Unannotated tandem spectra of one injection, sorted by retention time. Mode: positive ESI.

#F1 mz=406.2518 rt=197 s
89.061/43 90.060/6
117.088/7 124.082/6
131.068/8 133.085/100
155.100/12 175.096/11
177.112/44 204.994/6
221.137/7 259.912/9
274.145/6 277.097/5
283.180/12 328.299/6
353.223/6 388.886/9

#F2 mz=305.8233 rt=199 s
111.018/21 161.067/22
177.052/18 189.044/66
193.037/16 196.081/24
207.054/17 218.098/46
231.058/23 233.071/100
240.114/16 251.078/60
262.126/35 267.093/20
271.134/16 277.093/70
284.135/16 293.159/22

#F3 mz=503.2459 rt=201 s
189.042/12 207.057/14
218.100/7 233.070/25
251.080/21 277.096/17
303.108/9 414.205/6
436.210/8 458.230/12
469.247/45 469.751/40
470.252/11 472.257/30
480.240/100 480.740/28
481.244/17 481.747/7

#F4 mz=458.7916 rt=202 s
89.060/57 131.073/10
133.087/100 144.079/6
166.091/7 175.098/7
177.112/77 178.123/6
210.117/14 221.139/12
232.129/14 243.150/9
265.168/11 283.176/17
327.203/10 353.220/7
450.275/11 450.776/7

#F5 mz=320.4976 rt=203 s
137.063/100 152.958/75
163.153/54 207.167/62
225.070/49 241.940/82
247.082/55 259.184/78
262.120/65 267.965/50
271.128/99 272.882/51
272.930/64 277.093/29
291.142/27 298.055/58
299.968/56 303.108/58

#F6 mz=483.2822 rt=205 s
89.060/56 90.061/4
107.072/5 133.086/100
134.093/5 135.100/4
166.093/10 175.096/8
177.115/28 188.106/8
210.116/9 221.140/9
232.131/8 283.177/9
327.205/10 353.217/5
435.221/5 483.276/5

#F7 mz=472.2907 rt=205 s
89.060/47 89.080/7
102.066/6 124.080/4
133.086/100 134.090/4
173.116/4 177.114/48
178.110/8 199.126/17
221.139/39 239.147/5
265.166/7 283.183/6
327.200/9 353.221/4
394.201/4 415.263/4

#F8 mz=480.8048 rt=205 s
89.060/70 131.070/12
133.086/100 134.091/11
166.087/16 177.112/92
199.123/15 221.140/34
232.126/21 239.145/15
243.155/15 265.169/12
283.177/44 305.154/15
327.206/19 353.214/13
437.239/13 472.299/13

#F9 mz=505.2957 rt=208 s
89.061/63 131.068/5
133.087/100 134.088/10
177.111/46 188.104/10
199.092/5 199.121/6
210.121/7 221.143/16
223.156/7 232.125/14
239.152/7 254.141/7
283.176/16 327.204/6
347.171/5 505.291/10

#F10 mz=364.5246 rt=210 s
89.060/61 133.086/57
152.056/31 163.033/32
174.072/28 177.114/76
189.042/39 207.055/54
221.142/29 233.069/95
240.111/37 251.078/64
262.126/43 263.113/26
277.100/100 284.143/40
303.112/29 328.169/30

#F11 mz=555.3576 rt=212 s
89.060/72 133.087/100
144.077/16 166.093/12
175.099/22 177.111/56
177.135/12 188.103/14
219.121/12 221.141/27
232.128/18 254.143/27
265.164/20 276.162/13
546.843/29 547.343/13
549.318/36 549.817/23

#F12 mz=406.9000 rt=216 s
89.059/59 133.087/100
166.094/29 177.114/70
188.103/24 189.043/21
196.086/18 199.127/19
207.054/21 210.118/25
221.144/19 233.071/40
251.083/13 254.144/16
271.133/13 277.098/25
283.177/22 401.222/18

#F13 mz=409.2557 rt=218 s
89.060/46 102.067/11
103.064/8 117.091/13
124.082/6 133.087/67
135.099/8 144.075/7
146.093/7 155.103/12
175.097/9 177.112/100
178.114/7 199.124/13
201.118/8 221.139/21
283.178/14 327.200/8

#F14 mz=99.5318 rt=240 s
96.013/53 97.027/100

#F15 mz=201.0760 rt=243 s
136.063/12 140.960/10
159.971/9 184.971/8
195.000/12 201.075/100

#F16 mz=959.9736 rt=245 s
173.096/28 191.072/32
192.196/30 209.079/28
283.105/34 354.099/28
552.336/32 591.350/29
598.189/33 682.167/28
694.117/31 699.844/37
762.154/45 812.777/32
828.356/28 943.988/42
957.054/37 959.973/100

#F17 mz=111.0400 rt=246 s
74.974/29 88.025/100
89.023/26 96.011/41
97.031/40 100.135/9
102.016/45

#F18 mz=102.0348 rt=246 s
79.015/28 79.049/61
84.959/89 88.021/100
97.030/51 100.122/5

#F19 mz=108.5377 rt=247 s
87.504/11 92.945/12
97.515/27 98.513/100
99.532/86 100.509/22
108.534/62

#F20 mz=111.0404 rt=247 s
79.018/92 87.007/78
97.029/100

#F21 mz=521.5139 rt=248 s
89.062/64 102.068/82
133.086/100 177.113/86
189.089/79 271.071/47
431.953/58 451.816/91
480.488/51 497.469/76
498.489/49 499.004/55
500.409/57 503.312/51
507.496/77 508.001/95
510.031/48 516.505/52

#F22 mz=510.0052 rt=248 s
89.058/15 147.117/11
167.955/12 190.062/14
206.047/11 233.067/39
277.061/11 330.356/15
388.849/12 450.821/13
452.503/15 453.947/12
498.496/26 498.989/11
500.077/17 507.295/21
507.497/100 507.784/14

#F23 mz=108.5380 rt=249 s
87.006/85 90.946/100
97.031/90

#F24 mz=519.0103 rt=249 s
103.080/19 133.089/20
134.087/17 161.117/17
168.107/15 301.128/16
310.991/22 341.779/15
371.251/15 432.810/15
451.483/17 460.273/15
472.817/15 480.244/16
498.498/47 507.498/100
510.759/21 516.516/19

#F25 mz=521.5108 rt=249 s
115.074/37 117.092/54
133.087/45 251.086/36
356.405/33 453.941/44
454.944/60 456.356/44
460.236/46 490.142/36
498.481/73 501.198/41
502.903/36 507.495/100
507.995/69 516.504/53
516.910/39 519.294/98

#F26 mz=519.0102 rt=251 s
137.014/31 144.081/36
165.027/31 177.117/32
188.102/56 207.054/47
225.075/36 233.071/78
251.082/64 259.899/33
277.095/34 348.167/30
391.162/35 452.279/36
471.572/31 507.494/100
509.592/32 513.591/41

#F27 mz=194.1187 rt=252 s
93.070/10 116.054/58
135.113/73 152.957/48
158.971/100 161.062/65
169.993/74 170.971/57
171.071/85 174.987/99
175.972/38 176.001/24
176.974/42 176.990/43
177.052/32 177.132/45
177.981/49

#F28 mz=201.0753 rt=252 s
159.972/11 164.065/19
164.966/17 165.092/10
174.972/10 176.979/20
181.990/12 182.096/11
183.979/11 184.012/4
184.969/5 201.074/100

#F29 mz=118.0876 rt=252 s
117.021/28 117.958/17
118.090/100

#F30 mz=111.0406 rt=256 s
79.019/45 87.003/77
97.030/100 105.016/41

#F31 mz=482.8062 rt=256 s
89.059/100 103.074/45
131.068/65 133.087/74
173.097/55 177.115/59
219.124/48 220.906/45
282.036/45 336.663/62
368.889/55 374.122/44
381.201/59 398.238/47
439.241/64 440.079/49
448.285/56 482.803/69

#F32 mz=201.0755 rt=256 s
137.130/7 155.977/4
163.044/7 165.144/5
178.956/4 183.153/12
193.064/9 201.073/100

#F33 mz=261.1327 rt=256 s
145.016/5 181.041/9
194.082/11 225.045/10
235.042/11 235.943/5
261.130/100

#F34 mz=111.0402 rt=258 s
97.028/100 99.012/67
100.030/64 111.039/61

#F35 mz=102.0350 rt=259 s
85.440/16 85.760/5
88.022/100 90.527/80
97.528/35 99.528/6
100.032/37

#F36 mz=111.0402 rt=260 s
74.931/38 79.016/43
87.003/49 88.024/100
96.008/8 97.029/84
105.017/59

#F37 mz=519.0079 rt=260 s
103.076/22 157.067/22
212.908/24 248.913/23
283.896/27 297.179/22
304.187/22 316.121/24
345.041/24 346.213/26
358.947/25 395.486/40
400.859/24 432.478/26
498.489/66 507.495/100
517.497/22 519.006/28

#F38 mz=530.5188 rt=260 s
194.899/63 208.967/60
210.078/66 220.091/58
232.029/66 353.051/75
373.936/64 410.122/58
413.942/68 456.790/60
467.246/79 492.272/79
492.923/64 508.008/100
513.300/64 514.881/73
516.499/66 517.006/65

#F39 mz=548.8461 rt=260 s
133.083/38 144.073/40
158.092/42 167.069/37
168.111/44 177.114/100
205.124/49 245.149/42
307.144/53 381.203/41
412.932/40 478.585/40
480.823/40 526.934/44
526.987/44 531.025/42
546.372/40 548.839/60

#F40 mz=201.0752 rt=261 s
155.147/9 179.073/15
201.074/100

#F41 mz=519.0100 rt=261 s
89.058/10 165.088/12
221.030/10 318.929/10
358.169/14 424.505/11
424.850/12 427.444/16
442.243/10 451.808/10
491.750/12 498.496/42
504.139/12 507.498/100
508.002/32 515.948/13
517.216/11 517.290/16

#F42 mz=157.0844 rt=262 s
120.979/23 126.045/37
126.973/39 138.114/38
139.085/31 142.977/37
143.119/12 157.087/100

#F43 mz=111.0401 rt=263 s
79.019/47 87.004/33
88.023/100 90.008/25
97.029/69 99.014/26
100.033/100 102.970/7

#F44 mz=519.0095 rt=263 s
177.113/13 287.128/14
299.930/17 414.778/14
419.856/14 433.934/23
442.496/15 451.490/26
453.944/15 460.996/16
489.507/15 493.243/17
498.497/45 498.995/35
502.287/15 507.498/100
507.999/19 509.502/17

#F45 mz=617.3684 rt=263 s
103.081/36 133.086/13
147.101/23 151.084/11
175.097/13 177.113/19
191.130/17 204.775/18
233.071/12 283.173/12
290.099/11 327.209/13
443.456/12 526.809/11
614.928/12 615.391/16
615.851/11 617.362/100

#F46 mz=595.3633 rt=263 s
89.063/41 103.076/100
167.070/52 177.117/84
189.053/45 199.093/56
233.061/56 240.110/64
260.170/47 351.176/48
393.206/42 395.269/45
430.900/52 445.191/52
484.022/57 510.773/55
548.054/53 569.461/61

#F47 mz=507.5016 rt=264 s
137.095/12 177.112/12
181.953/16 239.141/12
249.909/14 295.909/15
315.939/14 320.916/11
351.188/12 379.882/15
389.163/12 439.124/13
473.450/11 486.921/15
490.371/14 498.492/32
505.331/22 507.500/100

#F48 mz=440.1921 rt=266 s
186.994/10 205.002/7
214.985/9 217.155/9
232.997/23 235.170/8
251.001/6 275.007/11
285.224/7 311.026/9
335.028/7 367.022/12
381.257/7 409.033/13
431.174/20 431.432/7
431.675/11 440.189/100

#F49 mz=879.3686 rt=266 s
235.142/27 311.039/29
374.228/29 385.199/28
453.332/33 545.334/43
552.750/32 562.080/28
589.867/32 605.346/30
627.325/28 657.332/31
681.430/40 693.224/34
729.458/30 795.756/30
861.348/80 879.373/100

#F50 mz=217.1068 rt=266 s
174.972/14 175.965/10
186.780/3 191.942/17
200.086/12 217.107/100

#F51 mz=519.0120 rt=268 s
103.077/33 131.001/36
146.094/30 175.097/60
239.145/31 275.843/57
291.946/33 300.906/43
306.205/40 311.888/37
327.183/36 349.165/43
408.821/30 451.503/43
474.232/39 498.505/59
507.501/100 516.510/32

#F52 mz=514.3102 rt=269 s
89.061/38 103.075/100
103.104/34 133.086/86
147.101/64 177.117/22
178.168/22 213.113/24
269.164/30 275.181/26
283.182/26 298.928/34
330.384/26 465.274/34
507.149/23 508.012/27
511.292/39 511.798/48

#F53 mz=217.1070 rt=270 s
157.083/11 171.035/11
173.082/10 182.166/8
195.039/16 217.106/100

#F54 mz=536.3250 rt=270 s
103.073/31 133.088/100
133.122/42 147.104/68
151.082/42 177.113/73
231.120/28 275.167/27
309.156/30 319.947/29
365.145/28 410.022/38
419.837/27 472.963/30
479.650/32 493.808/26
533.331/37 534.343/29

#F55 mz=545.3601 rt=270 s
89.058/33 103.076/100
117.091/69 119.081/24
133.083/40 135.102/22
146.094/23 147.104/59
161.119/30 177.111/22
205.233/22 213.103/24
231.058/21 233.795/22
263.137/24 380.996/21
403.209/25 530.980/23

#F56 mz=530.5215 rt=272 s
117.085/35 134.093/30
151.110/31 217.107/41
284.150/31 288.151/38
331.020/35 386.773/30
447.140/31 453.913/31
480.460/30 495.063/30
498.508/39 498.985/34
507.507/100 508.001/40
509.980/32 516.501/38

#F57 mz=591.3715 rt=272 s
87.042/12 89.058/12
90.061/13 103.075/100
133.085/27 147.101/27
176.107/13 197.058/12
209.121/13 221.135/15
249.105/13 277.088/14
326.982/12 359.871/14
443.280/13 482.930/14
557.905/13 566.342/18

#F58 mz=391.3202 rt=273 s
121.043/2 147.103/2
217.084/3 226.220/4
255.062/2 270.243/100
270.301/4 271.245/15
272.254/4 334.864/5
339.970/4 347.998/3
353.160/2 370.876/4
388.894/5 389.151/2
389.254/3 391.319/15

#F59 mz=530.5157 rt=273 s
199.128/40 202.107/35
229.919/40 351.397/36
355.185/49 373.214/33
447.015/34 455.813/41
487.802/34 496.168/41
498.497/100 498.998/37
503.303/33 509.009/33
528.037/35 528.310/33
528.388/33 528.815/32

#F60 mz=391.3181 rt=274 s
226.215/9 227.199/7
247.059/7 256.883/9
270.241/100 277.076/7
296.844/8 316.862/8
321.898/7 322.658/8
326.227/6 351.851/8
362.868/7 370.877/7
384.004/8 384.934/6
388.895/22 389.247/12

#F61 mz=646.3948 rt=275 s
89.061/20 103.076/100
104.081/22 117.097/29
118.082/24 133.093/25
147.101/59 191.155/24
206.905/26 212.113/21
297.190/25 492.301/25
496.765/22 589.375/19
626.750/19 643.880/29
643.934/22 644.024/30

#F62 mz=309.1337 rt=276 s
202.107/3 252.926/4
254.892/7 255.879/6
282.022/1 284.979/3
285.934/4 288.895/6
299.901/2 307.156/4
309.132/100

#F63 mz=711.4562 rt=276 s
103.077/13 131.109/8
177.109/10 259.160/8
271.147/9 283.193/11
345.982/8 367.096/9
405.721/12 417.155/9
480.422/8 517.345/11
521.060/8 599.817/9
669.553/8 684.391/8
709.947/32 711.448/100

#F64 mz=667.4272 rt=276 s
87.042/13 101.057/16
103.073/13 129.070/15
131.077/14 133.081/22
190.126/15 202.121/18
247.090/13 267.087/13
411.293/13 520.473/14
589.084/15 598.757/18
665.303/12 665.400/14
665.917/12 667.424/100

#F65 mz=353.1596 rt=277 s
107.068/20 170.113/23
202.113/23 209.035/20
249.086/24 269.861/21
270.098/14 285.866/30
290.142/14 308.107/19
309.913/14 330.380/33
331.684/41 333.165/17
339.408/32 350.913/19
351.189/24 353.158/100

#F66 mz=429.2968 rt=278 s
103.075/100 133.087/54
161.122/55 165.105/64
209.124/50 211.111/75
215.151/60 244.150/49
279.830/58 292.905/60
314.204/55 328.686/62
341.697/59 381.243/71
383.746/52 393.471/51
399.249/51 417.112/48

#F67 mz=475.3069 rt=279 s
89.061/30 103.076/78
107.074/30 117.092/82
133.086/100 136.076/34
147.104/54 161.125/66
166.126/33 177.114/51
225.122/30 231.157/29
235.162/33 271.153/30
287.170/32 303.174/32
333.227/30 377.326/32

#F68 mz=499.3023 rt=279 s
103.074/21 104.080/6
117.090/12 147.101/13
148.112/7 165.109/8
247.936/6 313.857/7
330.824/7 347.128/10
362.795/7 411.825/7
447.252/7 496.270/6
496.785/8 496.808/8
497.301/11 499.297/100

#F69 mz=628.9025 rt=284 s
89.059/47 95.088/54
133.086/54 147.100/78
165.111/42 177.109/46
241.172/44 249.167/45
278.852/53 287.159/46
410.256/44 422.002/44
480.453/59 511.312/40
516.798/54 565.334/49
626.409/100 628.899/68

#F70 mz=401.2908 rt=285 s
121.063/7 163.106/6
211.066/8 239.011/8
239.061/7 273.851/10
299.184/4 317.118/6
331.885/12 336.885/9
349.804/7 356.180/6
356.357/7 359.864/11
360.764/16 368.694/1
401.286/100

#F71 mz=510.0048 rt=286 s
103.077/36 133.085/33
177.112/60 191.129/31
209.129/27 211.092/25
254.876/30 312.172/30
424.811/30 433.943/29
460.306/24 471.780/24
489.498/31 490.276/29
498.486/94 501.705/30
507.499/100 507.954/27

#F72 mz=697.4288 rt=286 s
103.075/73 148.107/66
184.078/67 220.095/74
239.124/64 265.172/75
291.164/96 324.876/70
368.892/65 399.820/74
430.828/66 508.463/63
516.296/79 553.859/72
566.030/71 604.758/67
678.122/64 695.430/100

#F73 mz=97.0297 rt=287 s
97.011/100

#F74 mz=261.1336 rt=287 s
172.044/6 193.945/4
211.895/9 230.935/8
250.915/7 261.130/100

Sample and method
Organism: Homo sapiens
Mass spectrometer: maXis
Sample: method: C18 reverse phase, ESI positive, maXis; material: facial skin swab; extract: ethanol-water 1:1; clinical group: healthy
Title: Shiseido skin samples
